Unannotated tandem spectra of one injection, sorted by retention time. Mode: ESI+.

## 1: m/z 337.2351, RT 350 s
337.234		1000
335.211		163
335.190		72
333.824		61
330.893		83
318.891		72
313.202		159
310.883		102
309.967		80
301.252		49
300.116		102
297.115		72
294.071		110
284.945		95
275.086		95
263.989		83
246.122		102
216.046		72
183.080		117
180.099		129
166.893		42
140.990		133
137.060		102

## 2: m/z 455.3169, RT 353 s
455.312		1000
444.842		176
439.359		296
439.322		172
429.858		163
429.347		163
428.850		691
425.301		163
419.850		232
419.260		159
418.839		189
415.284		163
411.851		279
410.831		511
399.140		172
391.209		155
369.800		150
357.278		258
343.254		163
289.183		271
249.155		163
227.182		227
189.165		271
171.115		253
163.148		185
157.098		279
119.084		219
95.083		189

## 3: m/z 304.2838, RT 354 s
304.282		1000
302.271		24
302.219		16
295.838		28
294.962		20
286.290		41
282.977		23
277.170		28
262.122		43
257.267		23
256.263		296
247.908		47
230.891		23
224.857		31
190.960		35
187.061		26
180.977		33
174.024		38
170.062		34
165.002		31
142.014		30
120.062		33
119.091		30

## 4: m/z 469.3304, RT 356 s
469.326		1000
435.242		100
413.288		120
412.252		97
293.177		151
279.163		203
265.140		123
245.218		211
233.154		266
219.137		203
217.193		149
215.180		146
206.028		111
205.192		211
203.181		197
201.162		126
193.115		171
191.179		257
189.163		169
187.148		114
185.134		114
175.143		100
159.118		137
147.115		163
137.130		103
131.083		131
121.103		237
119.084		137

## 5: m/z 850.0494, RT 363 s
850.046		480
840.808		86
809.007		206
807.999		1000
806.812		97
803.215		86
761.460		103
693.994		103
675.991		83
655.987		94
655.046		111
603.243		109
565.171		80
563.963		154
543.907		80
493.382		91
485.293		97
438.188		226
437.196		231
418.117		89
416.329		111
409.191		166
369.033		80
319.928		169
242.148		89
214.965		83
139.108		126
133.968		83

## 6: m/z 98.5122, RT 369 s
98.513		1000
96.008		262
87.003		104

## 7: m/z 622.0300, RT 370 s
622.029		1000
620.317		107
598.500		56
581.161		56
576.390		62
558.019		58
541.022		40
526.504		49
526.260		40
516.065		44
475.988		61
458.926		46
429.979		41
413.979		64
411.372		43
406.261		40
393.967		50
332.939		52
331.960		55
308.932		47
297.244		40
290.928		75
252.930		43
245.929		53
243.940		49
227.060		47
182.126		40
164.926		50

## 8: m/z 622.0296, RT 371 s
622.029		1000
620.323		108
619.687		38
603.027		39
602.158		45
601.081		41
558.017		97
548.419		38
540.006		61
534.523		41
531.009		64
526.133		38
496.321		39
487.474		47
426.901		52
366.148		52
361.923		78
339.040		41
332.003		39
329.946		44
312.718		41
311.944		41
290.934		51
267.934		41
260.977		38
222.998		54
212.974		42
149.133		41

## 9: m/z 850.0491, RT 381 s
850.043		258
810.020		182
809.033		88
808.972		82
807.995		1000
807.930		130
677.257		79
675.979		221
662.027		82
655.980		173
636.097		79
587.197		88
563.987		85
549.557		88
543.947		115
458.945		100
449.949		109
431.953		115
429.112		70
423.864		85
361.122		112
360.006		70
234.983		82
182.967		70
169.048		76
128.109		70
127.076		88
115.035		88

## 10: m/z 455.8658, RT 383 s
450.260		95
449.257		160
429.855		110
429.353		426
428.852		629
421.276		103
420.345		329
419.843		771
416.282		223
415.815		93
415.281		456
414.340		112
412.777		89
411.849		223
411.342		450
410.839		1000
410.801		89
409.841		99
395.222		97
370.809		93
362.797		126
357.283		154
290.249		91
285.236		101
173.128		148
172.997		89
161.135		93
83.082		97

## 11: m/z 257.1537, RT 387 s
255.152		134
246.144		481
245.142		110
243.146		179
243.126		113
243.088		137
237.134		337
234.138		806
233.124		191
225.131		1000
225.074		164
223.018		119
221.091		116
207.072		122
197.099		110
191.101		164
178.084		137
177.084		161
175.088		194
170.078		185
168.088		107
165.024		107
164.077		143
157.070		170
126.857		152
121.104		161
114.027		143
107.083		284

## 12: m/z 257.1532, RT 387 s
251.067		98
246.971		82
246.291		90
246.149		565
245.128		134
244.137		82
243.141		344
239.088		104
237.142		312
235.104		87
234.139		822
234.075		96
233.129		161
225.772		98
225.133		1000
216.122		186
198.116		93
184.093		98
178.088		90
177.163		82
177.085		126
170.078		117
163.069		85
159.038		79
158.925		85
157.069		107
121.107		107
110.112		107

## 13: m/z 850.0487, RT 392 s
850.051		290
809.002		256
808.956		67
807.996		1000
676.191		92
675.957		97
661.884		105
656.979		67
644.910		67
593.886		74
550.091		82
535.206		79
525.890		69
519.872		82
510.903		77
492.110		69
483.123		87
451.961		67
412.273		85
390.887		69
386.743		67
359.946		64
337.941		108
249.006		64
185.097		110
184.946		64
173.012		95
167.938		64

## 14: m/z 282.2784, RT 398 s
282.277		1000
269.135		113
267.140		195
264.248		82
258.308		113
258.131		335
258.104		86
254.040		136
252.271		125
249.125		416
243.014		89
228.979		230
210.967		109
207.177		93
196.958		128
195.120		132
194.971		163
192.961		105
190.962		89
178.897		86
172.949		136
171.147		156
154.941		463
143.130		105
136.931		541
122.909		78
118.921		78
109.103		82

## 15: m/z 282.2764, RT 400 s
282.280		1000
273.148		98
265.260		93
258.136		251
257.160		144
256.868		158
254.859		121
253.272		112
252.271		102
249.803		167
249.126		400
246.965		135
238.976		102
235.168		98
228.977		144
222.807		88
210.964		251
192.960		130
190.961		181
175.830		153
171.116		88
154.941		121
136.932		186
136.913		112
133.098		88
85.098		102
81.070		102
79.044		149

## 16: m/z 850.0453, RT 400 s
848.474		92
813.437		81
809.195		84
809.011		143
808.004		1000
756.876		81
741.058		81
727.124		95
675.985		130
605.012		103
590.619		84
543.958		100
512.817		78
505.269		108
483.269		103
471.980		78
444.844		78
440.292		119
414.715		111
413.023		78
396.785		84
393.026		103
299.255		76
266.248		84
201.132		84
183.114		81
175.996		97
143.048		84

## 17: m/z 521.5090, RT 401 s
509.997		352
509.957		174
507.499		1000
499.050		114
498.995		271
498.494		284
490.349		114
482.349		136
481.183		127
477.993		136
473.943		119
463.161		127
427.258		119
398.988		114
392.877		136
387.120		144
346.861		131
346.099		123
342.883		195
330.967		195
296.032		119
276.994		114
268.991		144
259.014		119
255.971		123
250.013		119
211.147		131
85.101		127

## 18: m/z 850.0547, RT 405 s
850.049		319
848.484		66
841.177		103
812.498		63
808.995		176
808.000		1000
746.968		63
674.591		70
664.322		70
588.625		73
583.969		80
548.636		92
548.322		70
542.760		70
505.039		66
495.969		87
493.172		120
490.289		61
432.249		68
429.707		66
388.986		94
370.026		75
359.962		122
351.091		85
339.956		61
251.025		68
185.952		134
115.070		61

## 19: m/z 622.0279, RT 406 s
622.030		1000
619.405		57
619.342		31
619.297		34
597.658		47
596.318		31
574.151		46
561.301		30
539.988		42
507.676		35
506.116		36
491.774		37
460.968		27
457.942		35
441.127		35
438.355		29
407.271		27
337.267		37
334.395		44
316.075		40
246.921		43
243.939		38
229.044		28
203.878		30
199.044		35
182.976		37
176.025		32
126.997		27

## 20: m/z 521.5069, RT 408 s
509.990		82
507.994		69
507.507		76
505.783		61
501.919		53
499.003		84
498.988		63
498.489		110
496.231		78
476.240		67
460.923		59
435.181		53
427.738		71
413.993		57
413.254		57
407.495		59
395.978		63
338.277		51
255.146		73
252.098		59
243.892		49
230.960		57
221.064		49
184.072		1000
141.024		57
133.060		51
109.865		88
86.097		145

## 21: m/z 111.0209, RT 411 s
109.024		217
106.960		192
101.009		275
100.015		233
99.014		450
97.033		367
97.013		417
96.009		758
88.023		392
88.006		242
87.003		1000

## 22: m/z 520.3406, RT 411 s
520.335		731
518.766		67
510.497		62
509.790		59
507.495		97
497.227		67
486.205		67
481.368		57
479.264		90
478.513		81
442.930		67
441.064		95
430.165		69
424.917		59
407.328		62
394.848		57
390.229		78
348.293		67
307.988		59
210.955		62
206.026		64
194.141		76
184.072		1000
181.167		69
161.137		59
133.967		55
123.118		67
116.987		90

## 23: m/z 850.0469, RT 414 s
850.048		289
842.095		74
810.009		106
809.004		183
808.073		68
808.006		1000
803.624		74
794.675		90
785.984		90
774.173		76
732.997		101
727.963		79
694.991		106
670.979		71
655.970		136
652.575		71
606.908		71
599.863		65
555.109		76
493.088		68
478.298		71
451.948		76
379.238		76
372.145		68
319.929		131
308.096		65
299.923		74
299.182		74

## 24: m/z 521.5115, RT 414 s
509.602		108
508.848		83
508.017		89
507.501		378
506.739		92
502.048		98
498.492		382
490.518		169
484.009		102
481.320		157
480.315		283
479.313		1000
477.307		86
473.116		83
464.356		92
454.942		126
451.907		86
449.085		95
431.011		102
412.969		95
404.489		86
353.924		111
345.255		98
336.167		98
300.980		98
283.025		83
247.966		132
125.101		89

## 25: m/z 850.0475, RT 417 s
850.046		384
847.164		105
829.819		88
808.998		71
808.001		1000
787.362		71
766.186		74
763.585		114
705.888		82
600.871		71
589.322		71
563.958		108
563.625		97
517.570		82
504.836		105
492.067		97
480.564		85
411.929		88
371.221		80
359.934		71
352.153		80
339.171		71
328.004		71
304.927		148
245.937		125
201.013		68
105.104		74
98.108		82

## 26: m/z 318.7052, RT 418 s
318.708		152
317.181		141
317.107		162
316.205		529
316.145		167
308.203		382
307.195		1000
306.668		152
306.169		183
305.194		152
305.158		147
301.253		147
297.997		230
296.842		194
296.202		262
296.180		204
263.157		147
252.116		141
239.154		152
231.116		157
220.130		157
189.059		157
180.942		167
152.954		152
123.124		178
119.084		209
107.077		162
99.042		199

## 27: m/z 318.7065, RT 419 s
316.210		104
307.197		1000
306.152		140
297.162		122
295.874		118
295.680		168
295.163		125
292.095		136
290.879		97
273.191		115
265.162		111
251.179		108
249.158		100
248.164		258
245.137		115
222.132		97
212.123		100
205.054		93
184.129		115
181.088		111
149.132		115
148.119		100
134.111		122
133.108		93
119.084		108
109.103		165
107.970		100
95.086		219

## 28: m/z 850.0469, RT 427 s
850.039		333
847.333		53
846.473		71
809.000		200
807.994		1000
807.147		60
748.909		53
729.095		58
678.354		56
675.982		107
671.317		69
667.990		56
610.341		62
572.173		53
470.840		51
351.980		56
348.790		51
339.931		76
335.223		60
313.934		51
264.270		58
259.968		76
245.946		87
232.920		51
193.166		64
181.121		56
175.988		64
167.079		71

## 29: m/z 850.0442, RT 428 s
850.034		419
847.445		86
838.601		79
827.212		84
808.999		297
807.995		1000
765.218		79
697.148		67
693.989		108
688.346		67
675.983		93
672.692		67
672.543		77
641.983		72
634.583		81
576.799		79
563.982		136
551.161		79
543.951		108
487.395		69
438.936		72
411.950		77
402.948		81
242.989		96
227.926		65
194.090		74
167.939		79
154.994		74

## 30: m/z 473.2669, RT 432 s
473.265		397
471.358		164
455.314		206
453.103		169
451.761		175
449.200		143
444.716		175
442.742		222
433.228		1000
430.322		175
419.997		185
412.159		159
409.308		206
353.247		169
315.844		143
314.277		143
279.234		143
277.108		159
252.920		175
228.976		206
215.139		143
210.966		217
203.140		143
177.002		132
164.011		291
147.079		175
145.108		138
131.105		138

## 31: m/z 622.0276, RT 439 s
622.025		1000
620.340		63
619.369		181
559.997		47
558.015		65
540.007		73
501.324		50
495.984		52
477.998		47
475.998		62
469.904		44
468.954		43
419.092		57
413.973		57
406.284		47
393.969		60
376.889		58
357.198		55
290.926		63
289.941		52
287.946		82
283.022		54
274.923		46
245.940		58
223.118		49
205.958		47
154.883		55
115.039		55

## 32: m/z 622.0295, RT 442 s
622.029		1000
620.376		106
619.364		305
588.655		55
583.241		53
561.238		55
540.016		169
531.321		56
531.297		60
528.417		48
498.001		60
494.463		58
464.882		74
415.950		46
413.974		60
412.048		49
406.685		53
371.962		48
361.139		55
349.962		65
290.926		48
289.935		72
287.941		67
278.946		46
232.934		48
185.946		63
185.117		48
166.049		72

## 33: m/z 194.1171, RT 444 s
194.116		1000
184.901		55
177.963		75
170.985		134
170.962		65
165.006		81
146.037		98
136.008		85
135.043		130
107.053		55
80.047		150

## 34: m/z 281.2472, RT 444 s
281.245		1000
279.094		95
271.128		136
264.232		112
263.241		194
260.163		145
258.010		132
257.143		107
246.231		128
245.225		178
242.284		165
221.223		99
202.881		194
197.159		149
190.965		99
183.134		99
181.156		103
172.952		165
165.160		124
152.053		112
137.098		107
122.095		103
112.991		107
102.972		91
97.102		141
95.085		277
81.069		186
81.056		132

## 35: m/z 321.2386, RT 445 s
321.237		1000
319.691		96
319.230		69
317.203		59
308.817		122
300.192		99
298.162		92
294.921		76
292.965		116
288.097		56
262.799		96
254.101		49
251.127		59
245.996		92
238.977		92
227.889		96
215.995		92
192.923		73
181.102		92
177.104		89
174.989		59
162.999		79
149.132		92
134.105		86
99.080		79

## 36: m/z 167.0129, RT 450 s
164.045		137
162.004		408
152.999		80
150.037		64
143.998		388
143.970		67
140.080		67
125.985		338
112.033		115
102.964		99
98.970		83
84.961		1000

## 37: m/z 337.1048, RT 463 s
337.104		1000
335.124		205
332.226		144
331.903		127
319.307		92
315.194		258
313.205		83
306.899		92
306.194		166
298.135		96
294.237		118
290.172		100
289.929		109
263.208		170
257.093		118
243.089		96
240.901		87
240.097		79
234.934		79
229.215		92
229.004		100
227.876		100
227.009		105
205.006		79
192.872		118
131.002		109
123.088		166
116.001		74

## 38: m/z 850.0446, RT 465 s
850.055		330
842.808		61
831.283		54
809.017		154
808.006		1000
792.135		72
790.845		54
788.070		52
754.469		63
675.981		76
655.982		70
640.701		56
636.697		83
635.989		59
578.135		56
563.962		72
547.636		48
518.508		52
517.054		52
491.561		54
331.203		59
324.926		56
308.944		50
255.031		57
248.920		63
216.001		80
182.956		67
136.921		48

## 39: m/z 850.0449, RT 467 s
850.039		395
847.389		84
812.113		113
809.009		162
807.997		1000
807.933		91
799.160		107
797.530		104
785.896		78
747.397		87
734.153		78
718.262		87
707.039		136
703.236		94
685.638		104
627.062		87
527.764		97
517.281		110
511.253		78
506.823		74
494.005		107
492.504		91
462.419		104
359.935		120
346.267		87
327.104		81
225.781		74
203.177		74

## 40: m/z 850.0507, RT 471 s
850.045		352
848.126		149
847.018		96
811.451		75
809.002		125
808.006		1000
789.979		69
787.958		75
776.068		72
711.704		88
708.550		128
695.999		77
675.991		123
657.998		80
626.237		72
523.950		75
468.944		88
400.109		64
355.213		75
339.943		69
336.317		64
319.943		67
296.147		85
260.947		75
245.933		85
228.132		64
217.117		91
212.114		83

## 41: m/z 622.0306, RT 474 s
622.027		1000
620.381		62
619.812		56
619.400		52
619.364		49
609.505		52
589.466		52
585.300		64
556.028		62
528.873		58
522.002		47
475.216		54
459.205		49
455.972		52
442.070		60
358.205		50
355.414		54
342.123		56
341.303		56
340.222		54
308.942		52
282.086		47
248.968		50
238.976		47
226.910		66
191.183		52
189.011		49
137.136		52

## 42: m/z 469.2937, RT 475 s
469.288		774
446.656		149
445.221		140
441.849		140
439.471		149
427.345		104
423.346		190
423.013		104
407.329		136
399.431		100
390.449		163
362.842		104
339.705		122
306.290		113
265.247		113
245.101		113
241.031		190
239.236		127
229.048		507
229.013		109
228.878		100
223.255		104
213.154		109
173.021		516
155.008		1000
100.988		104
98.985		348
97.104		118

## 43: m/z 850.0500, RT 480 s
850.061		189
809.003		125
807.997		1000
807.828		73
806.550		73
805.834		76
789.115		85
750.044		79
746.878		110
714.050		98
680.239		79
677.013		79
655.986		104
643.264		85
586.619		85
554.769		85
551.903		76
551.571		101
459.240		107
451.958		88
420.221		76
411.947		73
397.228		101
339.291		76
338.922		146
306.984		79
254.972		113
228.907		82

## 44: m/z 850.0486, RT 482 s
850.045		271
847.440		58
810.009		97
808.995		95
808.005		1000
807.940		99
802.868		58
756.504		58
747.985		76
729.411		64
693.639		60
563.982		58
558.242		72
543.963		81
534.894		101
534.708		95
511.006		72
471.961		60
411.950		54
398.054		76
368.808		54
336.056		70
299.020		54
252.826		56
251.148		62
245.940		64
215.968		54
140.068		62

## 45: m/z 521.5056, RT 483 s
518.313		108
507.992		126
499.456		111
499.164		92
498.676		77
498.500		188
497.359		80
495.021		132
481.380		219
479.351		111
465.328		89
460.856		126
438.319		111
435.058		86
423.328		80
414.057		92
392.292		92
363.999		80
341.307		317
320.084		80
269.944		89
198.112		92
186.993		77
185.076		117
184.074		1000
172.984		126
124.999		114
86.097		83

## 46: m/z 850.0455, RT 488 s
850.055		393
841.075		67
821.433		73
808.999		188
808.002		1000
807.909		102
796.905		53
792.068		117
786.596		60
716.468		60
694.007		75
687.938		73
656.835		111
585.156		82
577.106		53
563.969		73
548.253		80
515.587		64
496.239		67
470.941		53
423.036		64
407.334		53
395.669		53
377.088		73
339.939		86
245.942		82
232.175		53
178.051		58

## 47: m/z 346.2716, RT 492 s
346.269		1000
338.896		65
333.144		93
332.715		59
323.938		48
312.048		83
308.876		93
307.878		79
303.061		124
290.889		41
280.826		62
278.926		48
250.103		86
229.150		121
226.934		76
218.971		93
218.130		103
171.952		90
167.041		110
153.930		79
108.054		100
106.044		62
96.015		97

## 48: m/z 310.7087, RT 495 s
310.706		265
308.714		185
308.207		579
303.027		95
299.860		105
299.701		268
299.199		1000
299.140		132
296.696		252
291.174		92
288.936		120
288.694		111
288.185		108
287.700		363
269.152		108
267.151		160
258.172		182
257.152		92
249.167		185
240.162		252
231.163		394
208.125		98
203.176		166
189.164		185
163.093		102
153.023		126
147.114		129
121.064		95

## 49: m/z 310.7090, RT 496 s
309.204		75
309.117		76
308.902		69
308.710		234
308.205		237
300.202		228
299.704		452
299.201		1000
299.158		113
299.091		63
292.268		123
290.196		73
279.309		69
270.235		56
249.166		294
240.162		372
231.158		258
212.132		69
211.149		105
205.144		64
201.161		78
194.118		66
189.163		59
139.019		60
135.119		72
109.103		160
97.994		70
95.087		64

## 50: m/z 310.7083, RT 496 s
309.204		116
309.126		74
308.711		161
308.212		184
308.186		94
303.109		70
300.199		76
299.703		330
299.201		1000
296.692		151
288.695		113
249.164		100
242.166		66
241.175		151
240.291		63
240.164		478
231.157		513
201.071		72
194.130		68
182.122		66
159.121		89
157.029		102
154.074		81
145.102		102
140.908		66
139.018		87
133.099		78
133.061		63

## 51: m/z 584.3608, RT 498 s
581.380		84
580.356		169
579.358		369
569.339		48
563.355		110
562.344		253
561.649		74
561.350		1000
547.400		42
547.372		51
543.325		40
531.234		37
525.326		39
513.330		40
507.327		39
498.354		54
481.361		52
468.338		39
447.289		42
440.878		40
437.227		37
436.175		42
406.764		37
363.245		36
262.989		46
251.114		36
203.181		70
126.028		47

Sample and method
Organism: Mus musculus
Instrument: maXis
Material: feces
Dataset: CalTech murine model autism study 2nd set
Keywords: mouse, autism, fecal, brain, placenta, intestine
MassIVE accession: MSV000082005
